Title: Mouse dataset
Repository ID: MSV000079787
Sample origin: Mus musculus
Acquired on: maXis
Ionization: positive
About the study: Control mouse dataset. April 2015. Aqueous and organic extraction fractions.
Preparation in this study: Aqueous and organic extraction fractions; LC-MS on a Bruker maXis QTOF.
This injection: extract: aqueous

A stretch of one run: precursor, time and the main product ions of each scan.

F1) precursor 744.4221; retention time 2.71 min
strong (>30%): 126.090 129.065 196.145 197.129 214.158 242.150 272.160 296.163 313.185 343.196 379.196 396.223 414.233 432.243 549.298 584.332 726.418 744.423

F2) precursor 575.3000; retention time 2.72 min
strong (>30%): 185.163 217.082 234.144
medium (5-30%): 110.069 147.113 171.077 186.165 187.106 189.087 213.159 244.094 244.124 290.096 304.108 333.214 401.130 506.169 573.325

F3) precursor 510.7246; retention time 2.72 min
strong (>30%): 102.054 110.070 120.079 129.100 130.059 133.062 136.079 143.118 147.111 156.072 159.089 175.122 199.104 231.097 241.082 255.143 262.148 272.170

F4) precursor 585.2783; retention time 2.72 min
strong (>30%): 110.070 129.102 175.120 266.126 520.256 585.277
medium (5-30%): 130.084 155.091 185.165 200.138 220.123 240.135 249.096 257.160 284.121 285.157 323.167 568.767

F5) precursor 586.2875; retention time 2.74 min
strong (>30%): 110.070 155.092 266.124
medium (5-30%): 129.101 147.113 215.137 226.122 249.095 257.162 258.148 275.169 285.156 297.155 305.131 323.149 332.191 422.220 586.284

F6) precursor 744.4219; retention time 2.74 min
strong (>30%): 126.090 127.089 214.155 242.147 272.160 282.148 313.184 325.185 331.196 343.198 397.224 414.233 432.243 584.339 655.373 726.405 744.419
medium (5-30%): 129.100

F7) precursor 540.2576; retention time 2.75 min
strong (>30%): 110.067 129.100 136.075 143.114 155.079 166.050 175.118 183.075 200.102 201.117 226.116 227.120 245.078 246.128 247.107 293.113 408.140 473.282

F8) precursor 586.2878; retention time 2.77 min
strong (>30%): 110.070 129.100 147.074 147.112 155.091 186.087 187.105 195.080 200.100 213.128 240.133 266.125 285.155 303.140 327.200 332.190 486.733 586.281

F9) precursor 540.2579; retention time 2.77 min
strong (>30%): 110.071 136.075 183.075 200.101 201.118 243.090 377.148
medium (5-30%): 129.101 147.074 171.074 175.118 249.095 265.123 268.158 272.134 278.111 339.165 408.144

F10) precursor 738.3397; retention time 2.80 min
strong (>30%): 120.082 255.103 259.104 262.120 420.189 738.334
medium (5-30%): 217.102 226.125 311.128 397.146 413.227 414.191 516.225 522.243 591.254 603.257 693.327 720.340

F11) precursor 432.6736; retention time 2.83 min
strong (>30%): 104.051 110.071 116.068 120.082 126.051 127.037 129.101 173.087 173.129 175.124 187.143 199.109 255.144 268.113 281.108 388.149 427.257 432.674

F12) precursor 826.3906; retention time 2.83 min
strong (>30%): 187.108 240.132 330.131 401.164 426.234
medium (5-30%): 169.096 241.081 241.138 258.146 311.170 329.186 331.138 427.235 498.213 550.253 569.252 617.268 640.298

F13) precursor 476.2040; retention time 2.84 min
strong (>30%): 110.070 120.082 129.101 158.091 173.129 175.118 197.124 201.120 204.093 205.006 215.139 219.024 229.009 240.135 244.163 287.134 304.159 403.227

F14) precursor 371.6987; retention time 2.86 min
strong (>30%): 110.071 116.072 129.101 136.075 141.102 158.091 159.110 173.129 175.116 201.121 266.124 286.155 313.955
medium (5-30%): 132.078 141.062 165.073 217.078 257.157

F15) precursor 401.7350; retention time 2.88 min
strong (>30%): 141.101 159.113 169.095 186.124 187.109 227.104
medium (5-30%): 110.071 127.085 129.103 136.075 147.113 152.068 173.090 175.116 195.079 201.120 233.111 344.177

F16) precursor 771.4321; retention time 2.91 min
strong (>30%): 126.091 374.203 583.318 771.432
medium (5-30%): 143.116 175.118 186.086 189.094 189.120 218.116 245.162 260.155 339.160 413.209 455.259 565.303 601.318 602.334

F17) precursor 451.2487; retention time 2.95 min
strong (>30%): 129.101 136.075 237.126 255.145
medium (5-30%): 102.052 120.080 130.087 147.113 169.096 175.116 186.085 187.110 195.108 212.139 217.082 240.132 263.139 369.225

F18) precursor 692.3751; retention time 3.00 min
strong (>30%): 141.101 169.096 213.087 240.134 241.082 259.090 342.129 413.167
medium (5-30%): 102.053 129.102 170.098 195.078 241.136 298.139 311.173 360.139 408.224 431.175

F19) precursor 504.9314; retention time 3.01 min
strong (>30%): 129.102 183.149 216.133 221.127 258.145 291.130 308.160
medium (5-30%): 125.070 130.085 147.112 155.080 185.126 193.133 195.075 240.099 263.133 266.151 404.208

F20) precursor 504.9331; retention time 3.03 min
strong (>30%): 129.102 130.088 147.112 157.097 183.149 187.144 193.133 221.129 266.150 276.156 291.132 387.187
medium (5-30%): 125.070 185.092 212.101 216.133 220.146 308.161

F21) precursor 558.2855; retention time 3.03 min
strong (>30%): 129.101 140.070 147.112 183.147 185.091 195.075 203.102 230.112 231.096 240.096 240.134 258.142 313.186
medium (5-30%): 102.053 197.131 216.136 226.118 258.108

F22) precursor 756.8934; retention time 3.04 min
strong (>30%): 212.102 266.149 308.158 316.192 325.185 594.809 756.892
medium (5-30%): 185.095 195.078 240.136 258.145 300.115 307.175 394.201 533.260 595.308 699.876 747.898

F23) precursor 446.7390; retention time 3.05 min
strong (>30%): 102.052 110.072 120.079 129.067 129.102 130.085 136.071 155.081 171.153 173.127 183.110 187.141 197.128 199.179 200.143 211.112 215.138
medium (5-30%): 187.105

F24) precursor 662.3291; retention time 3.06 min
strong (>30%): 102.056 129.101 158.047 183.148 187.070 195.076 203.064 212.103 215.138 217.083 220.142 231.062 266.149 273.073 308.161 325.187 341.179 388.098

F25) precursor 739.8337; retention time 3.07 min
strong (>30%): 169.136 203.098 217.080 217.137 233.092 245.132 276.155 284.161 316.129 346.123 372.178 374.186 376.130 647.313 739.829
medium (5-30%): 258.147 441.181 519.285

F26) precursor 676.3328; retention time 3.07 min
strong (>30%): 102.054 129.067 129.101 147.074 171.112 203.104 212.101 222.122 226.119 230.111 244.095 258.107 279.134 368.193 601.283 610.327 656.308 674.325

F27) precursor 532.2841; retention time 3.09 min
strong (>30%): 110.070 129.101 130.087 136.073 147.115 155.082 173.091 183.150 201.087 216.096 240.133 244.163
medium (5-30%): 102.054 159.077 199.103 217.082 226.154 343.149

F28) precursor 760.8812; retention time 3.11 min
strong (>30%): 169.097 240.133 342.129 413.166 545.800 612.332
medium (5-30%): 241.082 259.092 276.155 343.132 360.142 408.225 414.168 431.174 444.245 479.259 546.299 613.334

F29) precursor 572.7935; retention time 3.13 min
strong (>30%): 110.069 129.099 147.110 171.112 175.117 199.180 201.085 214.117 215.139 408.223
medium (5-30%): 120.080 155.082 183.112 187.105 226.115 242.148 350.172 365.668

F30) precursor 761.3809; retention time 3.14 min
strong (>30%): 169.097 213.086 240.134 342.128 360.138 413.164 444.239 545.788 612.340
medium (5-30%): 195.076 241.139 259.092 298.137 316.116 324.116 369.175 408.223 613.337

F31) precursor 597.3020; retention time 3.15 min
strong (>30%): 129.101 146.062 174.057 303.100 319.172 534.276 582.795
medium (5-30%): 110.068 158.091 175.118 187.108 244.126 269.162 294.150 533.766 573.782 582.292 597.302

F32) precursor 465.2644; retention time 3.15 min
strong (>30%): 120.081 129.101 131.081 147.110 215.139 244.165
medium (5-30%): 110.070 136.076 155.082 159.078 171.074 185.089 185.127 199.181 213.086 245.168 284.126 345.216

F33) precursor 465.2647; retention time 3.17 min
strong (>30%): 102.052 110.070 120.080 129.102 136.074 143.116 147.112 155.081 173.091 181.101 201.122 209.089 213.086 215.134 244.164
medium (5-30%): 127.084 131.082 219.076

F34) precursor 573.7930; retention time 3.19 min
strong (>30%): 104.053 110.070 120.079 129.101 130.085 136.074 147.114 187.143 199.108 209.090 215.137 226.120 228.132 257.158 258.145 275.170 426.203 573.790

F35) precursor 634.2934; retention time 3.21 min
strong (>30%): 120.079 129.103 172.059 185.125 197.128 201.123 215.138 235.108 259.092 277.119
medium (5-30%): 136.074 204.133 229.114 236.112 243.108 273.121 301.099 625.300

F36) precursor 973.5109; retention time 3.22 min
strong (>30%): 169.097 240.133 342.130 360.139 413.166 431.176 973.507
medium (5-30%): 241.081 380.236 408.223 414.168 432.180 479.259 528.231 638.867 670.301 758.427 758.927

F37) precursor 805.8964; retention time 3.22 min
strong (>30%): 169.097 241.082 342.129 343.128 360.142 413.165 472.274 590.814 640.361
medium (5-30%): 195.076 213.088 259.094 276.152 399.186 414.172 431.175 591.312 641.354

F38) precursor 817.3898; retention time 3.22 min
strong (>30%): 241.077 258.144 286.137 342.130 343.136 360.139 413.164 442.251 472.267 541.305 815.406 817.393
medium (5-30%): 129.103 187.068 276.156 371.201 435.152 442.228

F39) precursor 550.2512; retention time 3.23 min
strong (>30%): 110.070 129.101 136.074 147.112 155.081 157.133 159.075 175.118 183.149 197.127 213.081 215.137 226.114 228.096 243.133 246.107 272.170 302.103

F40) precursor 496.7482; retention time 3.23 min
strong (>30%): 110.070 120.079 129.102 136.075 137.080 147.112 158.093 167.119 171.148 173.091 197.128 215.136 217.081 226.117 240.134 460.190 494.283
medium (5-30%): 426.237

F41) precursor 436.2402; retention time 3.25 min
strong (>30%): 110.071 120.079 127.086 129.101 136.075 155.081 159.091 175.119 186.127 201.122 217.128 219.080 227.104 244.168 247.109 255.140 283.170 426.204

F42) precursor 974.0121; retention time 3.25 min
strong (>30%): 169.093 240.131 342.126 360.136 413.163 431.177 639.352 974.006
medium (5-30%): 316.119 343.133 387.154 408.223 414.170 479.268 642.324 758.431 758.440 758.932

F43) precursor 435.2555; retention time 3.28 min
strong (>30%): 129.101 185.164 199.108 204.134 227.102 301.150 318.176 329.181 431.260
medium (5-30%): 130.086 147.112 186.123 186.167 200.109 213.158 215.140 283.139 340.186

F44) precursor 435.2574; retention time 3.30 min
strong (>30%): 129.101 185.164 199.107 204.133 227.102 301.149 318.177 329.180
medium (5-30%): 130.086 147.112 186.168 200.110 213.160 215.138 228.105 283.138 340.186 431.260

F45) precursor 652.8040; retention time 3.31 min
strong (>30%): 129.101 147.112 213.088 226.118 244.130 258.143 276.157 652.807
medium (5-30%): 159.111 201.120 208.107 209.093 227.067 339.204 342.124 344.127 544.205 637.358

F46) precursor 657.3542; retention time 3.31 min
strong (>30%): 110.071 129.101 169.095 201.123 213.086 215.139 217.117 244.129 302.153 313.112 314.173 339.203 398.203 407.263 426.196 637.359 654.812 655.380

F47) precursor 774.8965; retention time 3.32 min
strong (>30%): 169.097 213.086 240.134 342.129 413.166 472.274 559.812 640.363
medium (5-30%): 241.081 259.093 324.119 343.131 360.141 408.224 414.170 431.177 560.308 641.365

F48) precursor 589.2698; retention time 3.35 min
strong (>30%): 157.132 185.128 272.170
medium (5-30%): 110.072 136.074 143.117 169.135 171.107 185.165 186.130 200.137 201.122 215.137 226.117 228.134 230.078 273.175 357.175

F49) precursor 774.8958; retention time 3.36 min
strong (>30%): 169.095 213.089 240.134 241.082 311.170 317.142 342.129 360.139 413.163 431.178 472.277
medium (5-30%): 141.104 259.088 304.150 324.121 343.131 408.224 479.261

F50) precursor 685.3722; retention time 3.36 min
strong (>30%): 101.070 110.071 120.081 129.103 155.082 169.096 186.120 200.101 200.137 215.136 217.132 228.131 273.121 285.151 321.148 346.209 622.022 623.039

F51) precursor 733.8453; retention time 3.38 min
strong (>30%): 227.066 288.116 316.114 387.151
medium (5-30%): 143.116 147.112 159.076 245.076 248.162 258.105 270.109 286.103 289.120 317.117 349.209 388.150 462.292 486.217

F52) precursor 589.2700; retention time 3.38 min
strong (>30%): 157.134
medium (5-30%): 110.071 120.078 169.096 169.132 175.118 185.126 187.141 199.109 200.138 201.121 215.140 226.161 228.132 233.162 272.171 357.177 587.307

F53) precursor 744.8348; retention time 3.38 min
strong (>30%): 129.102 245.075 248.159 316.112 387.153 744.831
medium (5-30%): 110.071 129.064 147.112 200.101 227.066 228.146 243.136 288.119 326.178 349.208 350.101 486.218

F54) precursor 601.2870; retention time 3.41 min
strong (>30%): 201.123
medium (5-30%): 110.071 129.101 141.100 147.077 159.076 173.092 175.114 183.078 202.125 216.100 229.116 229.152 255.142 316.114 442.273 482.304 571.318

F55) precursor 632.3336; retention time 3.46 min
strong (>30%): 272.171
medium (5-30%): 129.101 130.045 136.073 141.099 159.110 169.097 173.127 175.116 185.091 187.107 195.077 228.133 243.135 273.174 455.245 455.737 539.279

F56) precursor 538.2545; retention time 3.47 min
strong (>30%): 102.055 120.080 129.100 136.076 178.061 187.143 195.086 215.134 244.166
medium (5-30%): 159.076 169.098 183.111 235.112 237.127 257.167 301.131 340.140 358.146

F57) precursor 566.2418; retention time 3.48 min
strong (>30%): 120.079 129.102 136.075 147.112 171.075 193.097 199.072 216.098 244.093 278.152 498.236
medium (5-30%): 130.085 157.061 181.059 201.122 226.080 227.067 334.143

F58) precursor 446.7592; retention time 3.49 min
strong (>30%): 102.052 110.071 120.079 129.101 130.085 136.076 143.117 155.082 159.093 187.106 187.142 201.121 215.137 217.134 244.165 279.136 285.078 301.187

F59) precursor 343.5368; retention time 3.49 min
strong (>30%): 120.080 173.128 255.145
medium (5-30%): 103.054 110.071 112.086 128.107 140.080 157.096 158.091 159.092 172.108 175.118 185.091 197.103 212.136 229.155 272.171

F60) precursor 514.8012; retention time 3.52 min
strong (>30%): 120.080 157.096 173.128 185.091 441.267 514.800
medium (5-30%): 110.070 129.102 136.075 167.082 217.133 245.128 255.145 272.170 441.768 468.265 469.275 485.297

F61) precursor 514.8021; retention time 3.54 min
strong (>30%): 120.080 129.102 167.079 185.093 212.136 245.129 255.145 272.171 441.269 441.767 514.801
medium (5-30%): 110.070 136.075 157.097 173.128 175.119 468.262 485.297

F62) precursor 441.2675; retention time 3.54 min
strong (>30%): 91.051 110.069 120.079 129.102 136.074 143.115 169.131 183.145 186.123 187.144 197.129 201.122 217.081 228.135 229.155 344.189 358.185
medium (5-30%): 175.115

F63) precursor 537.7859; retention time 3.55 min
strong (>30%): 173.128 201.123 358.161
medium (5-30%): 120.080 129.100 159.087 174.132 175.117 177.056 187.106 195.078 204.135 207.098 215.134 229.119 233.160 298.145 319.161

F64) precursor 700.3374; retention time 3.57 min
strong (>30%): 159.112 187.107 359.204 431.175
medium (5-30%): 175.118 199.107 227.100 245.077 316.152 341.189 344.149 360.204 428.707 474.228 516.263 526.248 544.262 630.318

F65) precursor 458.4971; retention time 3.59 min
strong (>30%): 110.069 115.086 120.080 129.101 157.060 173.127 175.119 183.147 189.089 195.112 212.142 217.082 217.132 230.129 237.132 254.159 255.146 272.170

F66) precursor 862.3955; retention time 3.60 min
strong (>30%): 187.109 274.100 290.117 403.196 487.221 545.197 563.214 601.301 648.289 658.287 676.294 677.293 862.392
medium (5-30%): 300.189 414.159 564.216 659.287 678.302

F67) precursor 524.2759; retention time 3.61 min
strong (>30%): 120.079 129.101 136.076 147.112 155.079 167.079 195.076 212.101 213.088 230.114 240.097 249.159 312.192 459.254
medium (5-30%): 110.069 183.150 187.144 243.136

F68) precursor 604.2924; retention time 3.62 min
strong (>30%): 157.133 185.128
medium (5-30%): 129.101 147.114 158.134 185.164 186.129 201.123 202.080 213.158 215.138 250.121 284.194 381.161 396.115 438.184 525.215 582.234

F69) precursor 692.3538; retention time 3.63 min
strong (>30%): 129.102 217.082 692.352
medium (5-30%): 113.079 173.128 175.118 183.145 201.121 217.130 226.115 231.099 243.129 245.075 255.145 326.165 360.105 371.226 653.669

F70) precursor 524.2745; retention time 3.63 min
strong (>30%): 110.069 120.080 129.101 130.081 136.075 159.076 159.090 167.083 169.132 185.127 195.111 201.084 205.098 212.103 213.088 215.138 217.134 459.254

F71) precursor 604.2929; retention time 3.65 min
strong (>30%): 129.101 157.131 159.111 185.129 215.140 250.122 525.216
medium (5-30%): 136.076 147.113 173.126 185.092 185.166 186.130 201.122 244.130 284.196 438.186 582.236

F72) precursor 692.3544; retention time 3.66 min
strong (>30%): 129.101 169.092 173.128 175.119 201.121 217.082 226.119 237.132 241.084 245.077 255.145 272.171 499.287 653.670 692.354
medium (5-30%): 101.071 187.110 442.200

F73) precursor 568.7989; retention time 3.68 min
strong (>30%): 110.070 120.081 129.101 157.133 159.091 169.135 187.144 188.147 197.128 201.125 215.138 226.120 229.116 229.150 244.089 366.147 398.170
medium (5-30%): 235.105

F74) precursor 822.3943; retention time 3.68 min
strong (>30%): 407.191 408.196 822.400
medium (5-30%): 120.088 155.078 171.078 200.135 216.092 227.096 253.116 302.148 311.168 380.194 389.181 409.200 416.201 494.221 718.360
